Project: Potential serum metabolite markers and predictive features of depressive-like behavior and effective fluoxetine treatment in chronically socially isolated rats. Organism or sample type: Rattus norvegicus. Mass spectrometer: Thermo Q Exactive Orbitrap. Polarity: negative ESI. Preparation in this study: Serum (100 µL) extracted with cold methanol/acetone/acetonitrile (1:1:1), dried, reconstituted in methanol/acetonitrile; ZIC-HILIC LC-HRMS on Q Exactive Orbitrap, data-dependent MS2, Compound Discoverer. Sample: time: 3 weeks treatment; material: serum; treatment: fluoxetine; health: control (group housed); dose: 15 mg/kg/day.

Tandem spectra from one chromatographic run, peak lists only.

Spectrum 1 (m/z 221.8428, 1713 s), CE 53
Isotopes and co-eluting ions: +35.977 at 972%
(221.843; 999)
(142.110; 855)
(51.906; 816)
(163.070; 815)
(94.041; 707)

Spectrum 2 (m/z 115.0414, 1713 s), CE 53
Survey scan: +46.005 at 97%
(87.601; 999)
(102.131; 930)
(69.148; 919)
(92.591; 864)
(72.772; 847)
(52.891; 813)
(53.983; 782)
(74.766; 771)

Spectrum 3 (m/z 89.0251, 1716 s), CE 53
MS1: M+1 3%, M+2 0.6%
(89.025; 999)
(71.014; 29)
(87.009; 23)

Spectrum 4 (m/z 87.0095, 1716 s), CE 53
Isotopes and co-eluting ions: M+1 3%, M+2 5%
(87.009; 999)
(60.167; 510)
(59.958; 488)

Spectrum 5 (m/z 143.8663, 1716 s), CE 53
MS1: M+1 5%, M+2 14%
(122.663; 999)
(53.502; 865)

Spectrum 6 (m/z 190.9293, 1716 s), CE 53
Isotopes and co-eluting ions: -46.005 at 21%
(98.116; 999)
(133.904; 954)
(84.034; 936)
(135.035; 905)
(50.986; 792)
(59.963; 782)

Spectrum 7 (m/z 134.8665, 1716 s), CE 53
(134.867; 999)
(116.327; 542)
(55.311; 465)
(120.539; 461)
(66.370; 426)
(98.338; 421)
(88.169; 414)
(54.403; 381)

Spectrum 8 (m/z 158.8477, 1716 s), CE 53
(91.975; 999)
(125.910; 678)
(61.964; 575)
(57.478; 509)

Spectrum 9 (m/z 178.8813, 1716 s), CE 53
(57.976; 999)
(178.882; 290)
(151.884; 286)
(85.322; 247)
(91.309; 215)
(50.813; 196)

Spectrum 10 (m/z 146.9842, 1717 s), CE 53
(61.988; 999)
(89.025; 63)
(115.987; 60)
(65.079; 50)

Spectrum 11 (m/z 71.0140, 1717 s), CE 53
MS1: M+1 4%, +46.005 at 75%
(71.014; 999)
(59.168; 708)

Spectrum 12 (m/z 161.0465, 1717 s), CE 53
(82.578; 999)
(78.578; 940)
(104.575; 849)
(58.203; 776)
(52.439; 765)
(67.835; 759)

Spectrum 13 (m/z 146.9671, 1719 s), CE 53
(61.988; 999)
(73.098; 50)
(91.971; 47)
(51.965; 39)
(53.058; 39)

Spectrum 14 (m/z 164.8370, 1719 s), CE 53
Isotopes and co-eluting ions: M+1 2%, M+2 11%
(164.837; 999)
(89.117; 217)
(65.481; 210)
(66.130; 200)
(126.787; 195)
(55.552; 194)
(67.588; 192)
(65.676; 190)
(68.581; 182)
(67.609; 180)

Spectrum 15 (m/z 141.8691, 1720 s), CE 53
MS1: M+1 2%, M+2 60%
(98.798; 999)
(115.219; 757)
(138.419; 719)
(141.869; 677)
(59.306; 662)
(89.529; 609)

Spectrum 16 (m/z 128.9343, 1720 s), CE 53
(76.514; 999)
(65.962; 896)
(75.488; 832)
(62.250; 825)
(96.665; 795)
(55.882; 756)
(55.610; 732)

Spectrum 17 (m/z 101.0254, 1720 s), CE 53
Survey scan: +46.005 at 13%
(65.213; 999)
(59.851; 929)
(54.048; 842)
(52.213; 798)

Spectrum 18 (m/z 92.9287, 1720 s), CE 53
(78.161; 999)
(55.136; 869)
(65.014; 794)

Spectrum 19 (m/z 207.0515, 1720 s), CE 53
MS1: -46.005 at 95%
(74.547; 999)
(74.487; 930)
(79.419; 844)
(72.326; 801)

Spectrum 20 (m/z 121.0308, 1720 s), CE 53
(121.031; 999)
(59.129; 919)
(63.159; 872)
(54.451; 814)
(82.057; 803)
(65.507; 766)
(53.994; 691)

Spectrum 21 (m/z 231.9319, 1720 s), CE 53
(76.795; 999)
(87.265; 970)
(91.975; 943)
(168.087; 874)
(69.781; 856)
(54.749; 848)
(57.707; 839)
(83.404; 800)
(60.146; 799)
(68.640; 757)
(83.728; 691)
(54.380; 643)

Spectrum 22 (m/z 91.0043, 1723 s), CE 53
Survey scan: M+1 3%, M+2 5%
(65.790; 999)
(84.044; 837)
(87.655; 830)
(63.821; 812)
(50.854; 699)

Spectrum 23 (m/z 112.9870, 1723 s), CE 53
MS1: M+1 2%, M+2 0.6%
(68.996; 999)
(85.302; 177)
(62.322; 156)
(90.296; 155)
(96.253; 153)
(66.613; 151)
(74.628; 143)
(59.638; 141)
(53.808; 137)

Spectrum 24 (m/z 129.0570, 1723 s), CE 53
(84.944; 999)
(59.894; 460)
(56.060; 453)
(55.070; 453)

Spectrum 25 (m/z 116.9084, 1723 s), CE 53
(99.927; 999)
(105.751; 202)
(59.573; 190)
(76.861; 182)
(52.012; 170)

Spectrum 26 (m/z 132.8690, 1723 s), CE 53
(132.869; 999)
(131.104; 579)
(61.044; 473)
(113.655; 472)
(58.497; 464)
(96.536; 461)
(131.316; 452)
(70.195; 444)
(59.694; 380)

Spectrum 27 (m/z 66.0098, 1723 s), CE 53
(66.010; 999)
(51.591; 46)
(50.863; 41)
(62.002; 41)
(50.367; 41)
(54.288; 39)
(51.743; 39)

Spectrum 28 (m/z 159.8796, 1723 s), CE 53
(91.975; 999)
(105.061; 973)
(89.879; 870)

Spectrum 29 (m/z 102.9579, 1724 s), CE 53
(58.573; 999)
(78.463; 990)
(68.903; 986)
(77.020; 938)
(59.374; 841)
(56.364; 794)

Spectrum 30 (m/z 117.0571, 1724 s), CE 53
(99.927; 999)
(73.030; 272)
(63.228; 224)
(95.495; 202)

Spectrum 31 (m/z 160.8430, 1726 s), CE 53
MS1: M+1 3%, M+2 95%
(160.843; 999)
(54.375; 81)
(76.372; 80)

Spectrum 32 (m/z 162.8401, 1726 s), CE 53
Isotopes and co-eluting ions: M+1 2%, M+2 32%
(162.840; 999)
(98.688; 137)
(86.518; 128)
(75.690; 124)
(74.268; 113)
(60.292; 101)
(86.852; 101)
(70.020; 97)
(53.840; 92)

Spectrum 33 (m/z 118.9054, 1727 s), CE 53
(114.254; 999)
(93.469; 928)
(91.908; 862)
(90.801; 847)
(73.315; 818)
(55.696; 808)
(86.485; 789)
(67.101; 761)
(53.802; 698)

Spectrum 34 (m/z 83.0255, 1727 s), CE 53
(83.026; 999)
(68.593; 243)
(74.193; 242)
(69.686; 242)

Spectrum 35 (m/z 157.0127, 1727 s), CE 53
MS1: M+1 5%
(89.025; 999)
(114.450; 472)
(103.271; 426)
(76.781; 388)
(51.431; 368)
(50.587; 350)
(54.097; 328)

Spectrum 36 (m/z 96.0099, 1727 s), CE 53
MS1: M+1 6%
(68.014; 999)
(90.257; 479)
(83.971; 437)
(89.366; 420)

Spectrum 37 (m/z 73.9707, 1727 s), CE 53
(62.279; 999)
(71.686; 879)
(59.693; 865)
(60.659; 812)

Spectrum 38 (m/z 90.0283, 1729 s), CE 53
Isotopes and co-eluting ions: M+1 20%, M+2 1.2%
(90.028; 999)
(80.389; 129)
(64.826; 116)
(52.525; 114)
(60.570; 105)

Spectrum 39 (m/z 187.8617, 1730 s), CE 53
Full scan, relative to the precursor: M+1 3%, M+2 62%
(61.988; 999)
(141.870; 684)
(159.880; 661)
(88.022; 213)

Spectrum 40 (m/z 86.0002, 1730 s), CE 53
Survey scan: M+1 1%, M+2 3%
(86.000; 999)
(75.921; 357)
(61.934; 290)
(55.022; 263)
(51.000; 238)

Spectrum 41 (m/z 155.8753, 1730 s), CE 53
(57.975; 999)
(98.840; 289)
(60.949; 186)

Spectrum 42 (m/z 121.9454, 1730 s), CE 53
(61.988; 999)
(99.067; 239)
(72.688; 232)
(52.348; 223)

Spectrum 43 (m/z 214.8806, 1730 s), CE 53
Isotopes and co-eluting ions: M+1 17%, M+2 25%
(80.695; 999)
(93.434; 986)
(111.933; 918)
(53.958; 766)

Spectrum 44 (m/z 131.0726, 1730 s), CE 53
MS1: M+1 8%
(67.085; 999)
(101.934; 934)
(85.050; 913)
(101.927; 896)

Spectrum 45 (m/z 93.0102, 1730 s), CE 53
(93.010; 999)
(65.014; 483)
(80.214; 422)
(85.318; 352)
(62.387; 340)

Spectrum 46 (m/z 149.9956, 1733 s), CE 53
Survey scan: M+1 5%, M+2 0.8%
(149.996; 999)
(50.087; 619)
(83.596; 550)
(61.677; 538)

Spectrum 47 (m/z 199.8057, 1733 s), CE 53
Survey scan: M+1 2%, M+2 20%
(162.840; 999)
(164.837; 768)
(199.806; 653)
(75.107; 200)

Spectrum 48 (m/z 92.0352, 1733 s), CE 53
(92.035; 999)
(85.653; 277)
(88.166; 259)
(73.600; 257)
(54.392; 253)
(67.342; 245)
(80.657; 243)
(65.769; 240)
(64.094; 236)

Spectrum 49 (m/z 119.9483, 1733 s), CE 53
(61.988; 999)
(117.839; 103)
(54.663; 90)
(61.906; 90)
(59.644; 87)
(55.354; 82)

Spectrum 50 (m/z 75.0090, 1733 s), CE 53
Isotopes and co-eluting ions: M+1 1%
(75.009; 999)
(53.719; 243)
(53.722; 194)
(51.891; 193)
(64.039; 192)
(61.693; 186)
(55.234; 158)
(55.382; 155)

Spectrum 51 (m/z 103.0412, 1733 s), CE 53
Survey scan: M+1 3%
(59.014; 999)
(73.480; 892)
(91.973; 812)
(99.157; 811)
(97.239; 793)

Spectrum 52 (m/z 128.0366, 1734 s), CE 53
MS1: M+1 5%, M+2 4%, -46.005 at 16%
(72.790; 999)
(91.818; 947)
(86.370; 912)
(78.235; 904)
(71.888; 838)
(52.743; 795)

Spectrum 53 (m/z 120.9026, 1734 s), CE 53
(68.883; 999)
(118.105; 941)
(50.922; 749)

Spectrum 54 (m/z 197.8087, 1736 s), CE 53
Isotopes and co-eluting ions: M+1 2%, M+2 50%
(162.840; 999)
(197.808; 520)
(160.843; 269)
(67.547; 110)
(95.166; 108)
(67.400; 95)

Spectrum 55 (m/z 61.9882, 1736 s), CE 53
(61.988; 999)

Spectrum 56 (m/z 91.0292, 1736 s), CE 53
(91.029; 999)
(80.629; 650)
(84.042; 580)
(54.832; 532)
(55.958; 515)

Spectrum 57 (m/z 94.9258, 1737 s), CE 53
(91.975; 999)
(80.115; 600)
(67.560; 515)

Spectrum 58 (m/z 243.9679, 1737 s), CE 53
(99.927; 999)
(61.988; 918)
(218.380; 554)
(99.052; 526)
(78.740; 515)
(55.093; 499)
(94.736; 495)
(89.210; 491)
(70.581; 488)
(56.716; 450)

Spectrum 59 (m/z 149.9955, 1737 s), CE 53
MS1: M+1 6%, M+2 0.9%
(141.407; 999)
(93.653; 954)
(79.117; 843)
(97.278; 762)
(57.142; 684)
(68.206; 661)
(62.259; 654)
(58.274; 632)

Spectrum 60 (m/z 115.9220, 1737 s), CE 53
(102.051; 999)
(100.982; 983)
(77.877; 923)
(81.972; 920)
(110.943; 910)
(91.862; 907)
(88.039; 869)
(57.900; 859)
(93.081; 859)
(105.887; 848)
(70.035; 821)
(73.901; 819)
(56.926; 798)
(70.898; 791)
(62.031; 761)
(61.067; 758)
(55.038; 754)
(65.092; 739)

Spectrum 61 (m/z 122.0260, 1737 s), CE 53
(61.988; 999)
(100.512; 268)
(69.606; 249)
(99.841; 248)
(75.013; 227)

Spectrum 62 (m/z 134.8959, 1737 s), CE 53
(91.974; 999)
(126.077; 988)
(100.948; 876)

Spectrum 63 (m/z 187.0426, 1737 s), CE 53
(187.042; 999)
(91.974; 895)
(81.218; 857)
(85.975; 847)
(85.555; 786)
(57.720; 698)

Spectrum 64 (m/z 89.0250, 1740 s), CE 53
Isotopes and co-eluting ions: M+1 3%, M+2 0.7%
(89.025; 999)
(71.014; 31)
(87.009; 20)

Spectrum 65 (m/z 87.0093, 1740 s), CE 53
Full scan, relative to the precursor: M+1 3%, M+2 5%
(87.009; 999)
(66.949; 521)
(64.373; 515)
(51.350; 501)

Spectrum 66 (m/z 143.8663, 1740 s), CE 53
(75.490; 999)
(136.047; 962)
(54.166; 908)

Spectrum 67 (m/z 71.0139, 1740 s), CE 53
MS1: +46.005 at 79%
(71.014; 999)
(64.879; 561)

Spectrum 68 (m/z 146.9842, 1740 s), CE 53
(61.988; 999)
(89.025; 39)
(54.958; 34)
(91.975; 33)
(106.866; 31)

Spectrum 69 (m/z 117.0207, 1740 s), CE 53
(99.927; 999)
(110.804; 202)
(110.497; 183)
(73.029; 183)
(77.389; 179)

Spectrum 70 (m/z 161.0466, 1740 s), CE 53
(68.944; 999)
(109.995; 956)
(72.104; 770)
(53.937; 696)

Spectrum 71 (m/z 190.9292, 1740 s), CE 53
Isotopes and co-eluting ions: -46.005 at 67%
(179.838; 999)
(153.940; 915)
(112.066; 898)
(114.082; 897)
(68.006; 841)
(59.074; 815)

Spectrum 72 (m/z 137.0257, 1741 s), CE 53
(93.035; 999)
(71.239; 596)
(63.906; 562)
(61.182; 527)
(79.046; 438)

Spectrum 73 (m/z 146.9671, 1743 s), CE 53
(61.988; 999)
(108.450; 39)
(133.508; 38)
(100.191; 36)
(129.188; 34)
(80.869; 33)
(132.429; 31)

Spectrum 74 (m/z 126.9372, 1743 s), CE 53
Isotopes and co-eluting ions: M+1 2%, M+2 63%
(82.946; 999)
(58.917; 757)
(53.949; 645)
